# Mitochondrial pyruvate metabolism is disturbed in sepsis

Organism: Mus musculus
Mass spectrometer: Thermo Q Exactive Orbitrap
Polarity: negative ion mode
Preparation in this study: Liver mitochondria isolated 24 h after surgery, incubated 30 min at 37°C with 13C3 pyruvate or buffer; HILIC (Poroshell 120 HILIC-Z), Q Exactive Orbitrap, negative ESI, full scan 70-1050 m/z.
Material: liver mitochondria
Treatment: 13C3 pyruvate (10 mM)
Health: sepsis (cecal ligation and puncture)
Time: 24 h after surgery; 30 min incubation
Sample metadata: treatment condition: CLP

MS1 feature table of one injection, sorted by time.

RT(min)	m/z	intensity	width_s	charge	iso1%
29.68	362.253	2.3e6	16	1	23
29.68	340.247	1.7e6	13	1	21
29.68	617.358	1.4e6	10	1	32
29.68	479.385	7.1e5	17	-	-
29.68	574.335	7.1e5	12	-	-
29.68	213.074	4.3e5	7	-	-
29.68	212.070	4.1e5	79	-	-
29.68	467.312	3.8e5	33	-	-
29.68	430.328	1.1e6	34	1	22
29.68	393.293	4.7e5	12	-	-
29.69	661.383	7.5e5	11	1	35
29.69	415.353	4.2e5	15	-	-
29.70	379.295	9.8e5	17	-	-
29.70	269.186	5.7e5	14	-	-
29.70	443.312	3.3e5	24	-	-
29.71	205.159	2.0e6	14	1	19
29.71	262.180	8.1e5	20	-	-
29.71	165.041	6.5e5	13	-	-
29.71	234.149	3.3e5	11	-	-
29.72	327.190	4.0e5	13	-	-
29.73	439.317	1.1e6	39	1	25
29.73	705.409	4.3e5	10	-	-
29.74	360.227	6.9e5	13	-	-
29.74	405.310	4.6e5	33	-	-
29.75	305.211	4.2e5	18	-	-
29.75	213.074	3.8e5	5	-	-
29.75	428.312	3.5e5	13	-	-
29.76	186.973	3.3e5	125	-	-
29.76	408.274	3.2e5	16	-	-
29.77	269.211	8.6e5	14	-	-
29.77	192.139	5.5e5	30	-	-
29.77	356.234	4.0e5	12	-	-
29.77	269.222	3.3e5	21	-	-
29.78	139.076	2.0e6	15	-	-
29.79	389.256	2.0e6	13	-	-
29.79	453.332	1.9e6	14	1	29
29.79	327.178	1.1e6	13	1	26
29.80	391.253	6.0e5	13	-	-
29.81	399.285	1.0e6	18	-	-
29.81	435.358	7.8e5	19	-	-
29.81	422.337	4.7e5	18	-	-
29.82	346.248	1.2e6	17	-	-
29.82	212.080	3.8e5	5	-	-
29.83	393.293	5.3e5	12	-	-
29.83	418.306	4.5e5	18	-	-
29.83	482.359	4.3e5	18	-	-
29.84	414.285	9.2e5	18	-	-
29.85	284.222	8.8e6	10	-	-
29.85	330.227	1.3e6	14	1	18
29.85	320.198	9.4e5	15	-	-
29.85	376.261	6.4e5	12	-	-
29.85	372.274	3.5e5	22	-	-
29.85	404.280	3.5e5	56	-	-
29.86	415.145	3.8e5	100	-	-
29.86	390.259	3.7e5	11	-	-
29.86	322.195	3.2e5	12	-	-
29.87	407.290	6.6e5	21	-	-
29.87	463.148	6.4e5	66	-	-
29.87	429.332	5.8e5	13	-	-
29.87	478.328	3.4e5	12	-	-
29.87	426.321	3.2e5	16	-	-
29.88	227.212	6.4e5	17	-	-
29.88	437.338	3.4e5	23	-	-
29.89	462.151	9.4e5	58	-	-
29.89	293.186	4.2e5	12	-	-
29.89	444.343	3.4e5	17	-	-
29.90	213.197	4.9e5	21	-	-
29.90	415.259	4.8e5	14	-	-
29.90	403.126	3.7e5	52	-	-
29.90	653.301	3.5e5	9	-	-
29.90	476.385	3.3e5	14	-	-
29.91	441.296	9.3e5	13	-	-
29.91	297.253	7.0e5	14	-	-
29.92	296.222	2.9e6	14	-	-
29.92	485.359	1.4e6	13	1	24
29.92	402.129	4.2e5	66	-	-
29.92	398.309	4.1e5	16	-	-
29.92	433.306	2.0e6	13	1	27
29.92	213.074	4.1e5	6	-	-
29.93	212.069	5.2e5	164	-	-
29.93	393.293	5.1e5	5	-	-
29.94	401.130	2.6e6	71	-	-
29.94	397.306	1.8e6	16	-	-
29.94	347.268	4.9e5	14	-	-
29.94	325.248	3.2e5	35	-	-
29.95	467.349	1.6e6	19	-	-
29.95	294.206	3.7e5	70	-	-
29.95	470.359	3.4e5	13	-	-
29.96	225.186	6.1e5	16	-	-
29.96	361.248	4.7e5	12	-	-
29.96	402.285	4.3e5	49	-	-
29.96	475.354	3.9e5	75	-	-
29.97	213.074	4.6e5	7	-	-
29.97	391.331	3.3e5	17	-	-
29.98	461.151	5.0e6	68	-	-
29.98	492.380	3.4e5	18	-	-
29.98	116.035	3.2e5	3	-	-
29.99	407.327	9.3e5	34	-	-
29.99	550.459	7.2e5	13	1	36
29.99	297.225	5.7e5	13	-	-
